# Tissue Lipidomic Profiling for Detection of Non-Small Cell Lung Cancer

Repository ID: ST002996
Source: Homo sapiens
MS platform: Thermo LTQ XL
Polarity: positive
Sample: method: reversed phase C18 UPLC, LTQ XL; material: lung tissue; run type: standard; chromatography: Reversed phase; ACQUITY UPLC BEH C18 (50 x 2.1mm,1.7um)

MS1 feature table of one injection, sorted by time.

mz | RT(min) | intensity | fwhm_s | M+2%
341.3049 | 10.92 | 1.7e5 | 22 | -
737.6108 | 10.92 | 1.3e5 | 33 | -
565.5664 | 10.94 | 3.8e5 | 96 | -
437.1931 | 10.94 | 2.1e5 | 126 | -
326.3052 | 10.94 | 1.5e5 | 46 | -
145.1083 | 10.94 | 1.5e5 | 42 | -
229.1437 | 10.94 | 1.4e5 | 13 | -
256.2997 | 10.94 | 1.3e5 | 18 | -
495.3310 | 10.94 | 1.2e5 | 9 | -
329.3242 | 10.96 | 2.5e5 | 73 | -
555.1710 | 10.96 | 1.5e5 | 27 | -
502.3166 | 10.96 | 1.4e5 | 9 | -
103.0757 | 10.96 | 1.3e5 | 13 | -
628.3742 | 10.98 | 2.8e5 | 148 | -
1069.7778 | 10.98 | 1.7e5 | 41 | -
420.2141 | 10.98 | 1.4e5 | 41 | -
139.0753 | 10.98 | 1.4e5 | 8 | -
750.5535 | 10.98 | 1.3e5 | 15 | -
480.3528 | 10.98 | 1.1e5 | 13 | -
217.1076 | 11.00 | 1.7e5 | 58 | -
172.0967 | 11.00 | 1.6e5 | 29 | -
387.1798 | 11.00 | 1.4e5 | 55 | -
587.5477 | 11.02 | 2.5e5 | 88 | -
406.3514 | 11.02 | 1.9e5 | 11 | -
168.1018 | 11.02 | 1.6e5 | 19 | -
241.1796 | 11.02 | 1.5e5 | 15 | -
176.0818 | 11.02 | 1.5e5 | 31 | -
201.1484 | 11.02 | 1.4e5 | 22 | -
179.0926 | 11.02 | 1.4e5 | 9 | -
142.0974 | 11.04 | 2.4e5 | 359 | -
108.0560 | 11.04 | 1.8e5 | 40 | -
172.0869 | 11.04 | 1.4e5 | 5 | -
331.3398 | 11.04 | 1.4e5 | 16 | -
183.1380 | 11.04 | 1.2e5 | 15 | -
158.0712 | 11.04 | 1.2e5 | 14 | -
169.0971 | 11.06 | 2.3e5 | 592 | -
152.1182 | 11.06 | 1.4e5 | 12 | -
325.1128 | 11.06 | 1.3e5 | 19 | -
470.4389 | 11.08 | 1.8e5 | 7 | -
135.1015 | 11.08 | 1.5e5 | 9 | -
339.2892 | 11.08 | 1.5e5 | 34 | -
225.1847 | 11.08 | 1.4e5 | 7 | -
268.2269 | 11.08 | 1.3e5 | 19 | -
291.2722 | 11.10 | 1.4e5 | 6 | -
281.2474 | 11.12 | 1.6e5 | 35 | -
543.3430 | 11.12 | 1.6e5 | 8 | -
737.6108 | 11.12 | 1.4e5 | 11 | -
311.1639 | 11.12 | 1.4e5 | 7 | -
151.0352 | 11.12 | 1.2e5 | 6 | -
598.5766 | 11.14 | 2.9e5 | 128 | -
256.2270 | 11.14 | 1.9e5 | 45 | -
121.0861 | 11.14 | 1.7e5 | 28 | -
121.1270 | 11.14 | 1.3e5 | 27 | -
146.0712 | 11.16 | 1.7e5 | 20 | -
123.0806 | 11.16 | 1.6e5 | 22 | -
206.0457 | 11.18 | 1.8e5 | 14 | -
526.3327 | 11.18 | 1.6e5 | 29 | -
181.1082 | 11.18 | 1.6e5 | 20 | -
629.3776 | 11.18 | 1.2e5 | 20 | -
183.1127 | 11.20 | 1.6e5 | 12 | -
249.1849 | 11.20 | 1.1e5 | 11 | -
323.0552 | 11.22 | 1.9e5 | 25 | -
612.1826 | 11.22 | 1.6e5 | 18 | -
357.3556 | 11.22 | 1.3e5 | 20 | -
213.1129 | 11.24 | 1.3e5 | 8 | -
113.0600 | 11.26 | 1.7e5 | 36 | -
180.0866 | 11.26 | 1.6e5 | 16 | -
283.1902 | 11.26 | 1.4e5 | 19 | -
183.1016 | 11.26 | 1.3e5 | 8 | -
176.1069 | 11.27 | 1.7e5 | 35 | -
246.2426 | 11.27 | 1.6e5 | 47 | -
121.1270 | 11.27 | 1.5e5 | 12 | -
129.0659 | 11.27 | 1.2e5 | 12 | -
133.1012 | 11.29 | 1.5e5 | 8 | -
235.1693 | 11.29 | 1.2e5 | 8 | -
293.2108 | 11.31 | 2.3e5 | 128 | -
183.0805 | 11.31 | 2.0e5 | 136 | -
764.5739 | 11.31 | 1.8e5 | 40 | -
327.2012 | 11.31 | 1.4e5 | 15 | -
170.0661 | 11.31 | 1.4e5 | 22 | -
291.2721 | 11.31 | 1.3e5 | 6 | -
460.2695 | 11.31 | 1.3e5 | 8 | -
169.1335 | 11.31 | 1.2e5 | 7 | -
103.0758 | 11.31 | 1.2e5 | 11 | -
222.1336 | 11.33 | 1.5e5 | 12 | -
377.2180 | 11.33 | 1.5e5 | 15 | -
172.0868 | 11.35 | 1.8e5 | 23 | -
202.1080 | 11.35 | 1.7e5 | 45 | -
740.6307 | 11.35 | 1.7e5 | 12 | -
555.1711 | 11.35 | 1.4e5 | 28 | -
139.9879 | 11.37 | 1.8e5 | 9 | -
211.1328 | 11.37 | 1.8e5 | 16 | -
152.1069 | 11.37 | 1.7e5 | 68 | -
419.3151 | 11.37 | 1.4e5 | 41 | -
201.1485 | 11.37 | 1.3e5 | 7 | -
543.3430 | 11.37 | 1.3e5 | 9 | -
355.2837 | 11.37 | 1.3e5 | 12 | -
621.5618 | 11.39 | 2.3e5 | 88 | -
145.0760 | 11.39 | 1.5e5 | 38 | -
723.6588 | 11.39 | 1.5e5 | 46 | -
121.1267 | 11.39 | 1.4e5 | 15 | -
183.1380 | 11.39 | 1.2e5 | 11 | -
470.4405 | 11.41 | 1.9e5 | 14 | -
168.1018 | 11.41 | 1.6e5 | 8 | -
361.3656 | 11.43 | 1.5e5 | 25 | -
360.3231 | 11.45 | 1.9e5 | 15 | -
392.3133 | 11.45 | 1.6e5 | 11 | -
146.1175 | 11.45 | 1.5e5 | 18 | -
237.1847 | 11.47 | 1.6e5 | 53 | -
494.3512 | 11.47 | 1.5e5 | 6 | -
488.3941 | 11.49 | 2.0e5 | 29 | -
193.1223 | 11.49 | 1.7e5 | 39 | -
150.0913 | 11.49 | 1.6e5 | 59 | -
181.1083 | 11.49 | 1.6e5 | 23 | -
566.5697 | 11.49 | 1.5e5 | 42 | -
323.0552 | 11.49 | 1.5e5 | 38 | -
172.0967 | 11.49 | 1.4e5 | 18 | -
140.0706 | 11.49 | 1.3e5 | 5 | -
1028.5526 | 11.51 | 1.5e5 | 13 | -
147.0916 | 11.53 | 2.2e5 | 226 | -
184.1696 | 11.53 | 1.4e5 | 34 | -
278.2688 | 11.55 | 1.6e5 | 13 | -
311.1639 | 11.55 | 1.5e5 | 19 | -
722.6474 | 11.57 | 1.8e5 | 32 | -
570.8607 | 11.57 | 1.5e5 | 18 | -
726.4607 | 11.57 | 1.4e5 | 26 | -
740.6311 | 11.59 | 1.9e5 | 8 | -
658.4105 | 11.59 | 1.8e5 | 26 | -
256.2269 | 11.59 | 1.5e5 | 19 | -
157.0971 | 11.59 | 1.3e5 | 15 | -
279.0932 | 11.61 | 1.8e5 | 116 | -
180.1019 | 11.61 | 1.8e5 | 83 | -
317.1958 | 11.61 | 1.6e5 | 11 | -
154.0862 | 11.61 | 1.5e5 | 11 | -
201.1484 | 11.61 | 1.5e5 | 13 | -
121.1269 | 11.61 | 1.4e5 | 16 | -
446.2536 | 11.61 | 1.3e5 | 14 | -
200.2372 | 11.63 | 1.9e5 | 225 | -
458.2801 | 11.65 | 2.1e5 | 95 | -
172.1695 | 11.65 | 1.9e5 | 212 | -
146.0600 | 11.65 | 1.8e5 | 170 | -
222.1337 | 11.65 | 1.7e5 | 12 | -
122.0602 | 11.65 | 1.2e5 | 9 | -
420.2142 | 11.67 | 1.6e5 | 27 | -
132.1383 | 11.69 | 1.6e5 | 60 | -
355.2836 | 11.69 | 1.5e5 | 14 | -
153.0658 | 11.71 | 2.1e5 | 155 | -
1068.7742 | 11.71 | 2.1e5 | 74 | -
256.2996 | 11.71 | 1.5e5 | 36 | -
255.2316 | 11.71 | 1.4e5 | 8 | -
312.2531 | 11.73 | 1.7e5 | 19 | -
201.1131 | 11.73 | 1.5e5 | 26 | -
394.3527 | 11.73 | 1.4e5 | 9 | -
183.1128 | 11.74 | 1.8e5 | 54 | -
145.1083 | 11.74 | 1.5e5 | 6 | -
451.3217 | 11.74 | 1.3e5 | 11 | -
336.2507 | 11.76 | 2.7e5 | 620 | -
193.1083 | 11.76 | 1.7e5 | 5 | -
1028.5527 | 11.76 | 1.4e5 | 12 | -
168.1131 | 11.78 | 1.9e5 | 122 | -
135.1016 | 11.78 | 1.8e5 | 41 | -
155.0814 | 11.80 | 2.2e5 | 189 | -
173.2093 | 11.80 | 2.0e5 | 148 | -
176.0818 | 11.80 | 1.7e5 | 42 | -
339.2892 | 11.80 | 1.6e5 | 9 | -
181.1222 | 11.80 | 1.5e5 | 27 | -
526.4309 | 11.82 | 2.0e5 | 47 | -
277.2160 | 11.82 | 1.9e5 | 47 | -
488.3938 | 11.82 | 1.6e5 | 15 | -
311.1637 | 11.82 | 1.6e5 | 9 | -
1069.7764 | 11.82 | 1.5e5 | 31 | -
190.1078 | 11.82 | 1.3e5 | 9 | -
231.0838 | 11.84 | 1.9e5 | 63 | -
570.8604 | 11.84 | 1.8e5 | 14 | -
180.0866 | 11.84 | 1.7e5 | 28 | -
184.1332 | 11.84 | 1.7e5 | 60 | -
737.6106 | 11.84 | 1.5e5 | 8 | -
183.1380 | 11.84 | 1.5e5 | 16 | -
212.1180 | 11.84 | 1.4e5 | 11 | -
157.0971 | 11.84 | 1.4e5 | 7 | -
486.3900 | 11.84 | 1.2e5 | 11 | -
773.2366 | 11.86 | 3.0e5 | 26 | -
365.2773 | 11.86 | 2.3e5 | 278 | -
291.2722 | 11.86 | 1.5e5 | 42 | -
160.0968 | 11.88 | 2.0e5 | 58 | -
139.1229 | 11.88 | 2.0e5 | 332 | -
217.1075 | 11.88 | 2.0e5 | 12 | -
392.3133 | 11.88 | 1.9e5 | 15 | -
156.0767 | 11.88 | 1.8e5 | 68 | -
133.1012 | 11.88 | 1.4e5 | 9 | -
141.1021 | 11.90 | 3.6e5 | 773 | -
192.1130 | 11.90 | 1.8e5 | 58 | -
788.2280 | 11.90 | 1.7e5 | 7 | -
152.1181 | 11.90 | 1.6e5 | 19 | -
341.3050 | 11.90 | 1.6e5 | 13 | -
772.2365 | 11.92 | 4.0e5 | 25 | -
350.3261 | 11.92 | 1.5e5 | 16 | -
121.0860 | 11.92 | 1.4e5 | 7 | -
341.1085 | 11.94 | 2.5e5 | 19 | -
556.4417 | 11.94 | 2.3e5 | 55 | -
